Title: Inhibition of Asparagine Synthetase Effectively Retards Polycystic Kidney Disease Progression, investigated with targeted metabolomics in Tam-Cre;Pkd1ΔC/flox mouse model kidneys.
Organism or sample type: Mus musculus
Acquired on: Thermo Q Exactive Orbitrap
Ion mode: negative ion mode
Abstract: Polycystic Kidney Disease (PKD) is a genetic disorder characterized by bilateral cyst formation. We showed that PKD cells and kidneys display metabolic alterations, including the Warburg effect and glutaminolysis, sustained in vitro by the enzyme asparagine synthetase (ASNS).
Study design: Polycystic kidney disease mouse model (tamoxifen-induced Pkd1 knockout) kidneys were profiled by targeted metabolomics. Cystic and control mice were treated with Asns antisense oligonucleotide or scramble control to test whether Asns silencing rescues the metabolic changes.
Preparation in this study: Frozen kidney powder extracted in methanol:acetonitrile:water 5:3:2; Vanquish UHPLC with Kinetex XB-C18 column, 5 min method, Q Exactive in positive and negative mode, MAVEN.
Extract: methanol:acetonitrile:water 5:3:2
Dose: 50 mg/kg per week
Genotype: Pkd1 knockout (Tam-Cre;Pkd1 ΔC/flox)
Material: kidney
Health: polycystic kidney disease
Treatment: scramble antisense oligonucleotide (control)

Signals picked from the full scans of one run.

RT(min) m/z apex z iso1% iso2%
3.76 351.203 1.8e6 - - -
3.76 842.592 1.4e6 1 57 -
3.76 840.576 1.0e6 1 47 -
3.76 868.607 9.5e5 1 48 22
3.76 864.576 8.6e5 1 55 -
3.76 134.895 4.7e6 - - -
3.77 136.892 1.3e6 - - -
3.78 158.939 1.3e6 - - -
3.78 134.895 4.5e6 - - -
3.78 141.017 1.5e6 1 4 -
3.78 452.278 9.4e5 1 21 3
3.79 626.346 9.8e5 1 31 7
3.79 200.893 1.0e6 - - -
3.79 122.970 7.5e5 - - -
3.80 276.875 1.7e6 - - -
3.81 198.897 1.5e6 - - -
3.81 196.902 1.3e6 - - -
3.81 478.294 8.2e5 1 28 4
3.83 116.929 5.9e6 - - -
3.83 145.963 1.7e6 - - -
3.84 578.346 1.2e6 1 30 -
3.84 602.346 8.6e5 1 33 7
3.85 580.362 7.7e5 1 31 -
3.87 116.929 6.3e6 - - -
3.87 194.906 4.6e6 - - -
3.87 134.895 3.1e6 - - -
3.88 116.929 6.2e6 - - -
3.91 216.854 2.7e6 - - -
3.92 145.963 1.7e6 - - -
3.94 294.831 3.3e6 1 26 6
3.96 116.929 5.6e6 - - -
3.97 216.854 2.3e6 - - -
3.98 145.963 1.6e6 - - -
4.00 116.929 5.1e6 - - -
4.05 116.929 4.5e6 - - -
4.10 116.929 3.7e6 - - -
4.12 116.929 3.3e6 - - -
4.13 141.017 1.4e6 - - -
4.15 141.017 1.5e6 1 4 1
4.18 83.025 8.8e5 - - -
4.20 116.929 2.8e6 - - -
4.24 83.025 1.0e6 - - -
4.24 116.929 2.7e6 - - -
4.25 83.025 1.0e6 - - -
4.29 83.025 1.1e6 - - -
4.30 145.963 1.5e6 - - -
4.33 116.929 2.4e6 - - -
4.35 83.025 1.2e6 - - -
4.39 145.963 1.6e6 - - -
4.41 116.929 2.2e6 - - -
4.41 194.906 1.7e6 - - -
4.42 116.929 2.3e6 - - -
4.43 116.929 2.1e6 - - -
4.44 116.929 2.3e6 - - -
4.45 83.025 1.2e6 - - -
4.46 194.906 1.8e6 - - -
4.49 116.929 2.0e6 - - -
4.51 83.025 1.1e6 - - -
4.60 116.929 2.1e6 - - -
4.60 194.906 1.5e6 - - -
4.60 145.963 1.6e6 - - -
4.62 83.025 1.1e6 - - -
4.64 145.963 1.6e6 - - -
4.66 194.906 1.4e6 - - -
4.68 116.929 2.0e6 - - -
4.69 145.963 1.6e6 - - -
4.71 116.929 1.9e6 - - -
4.73 83.025 1.0e6 - - -
4.73 194.906 1.4e6 - - -
4.75 83.025 1.0e6 - - -
4.78 83.025 1.0e6 - - -
4.84 194.906 1.2e6 - - -
4.84 116.929 1.8e6 - - -
4.85 83.025 9.7e5 - - -
4.89 83.025 9.4e5 - - -
4.91 194.906 1.2e6 - - -
4.98 116.929 1.7e6 - - -
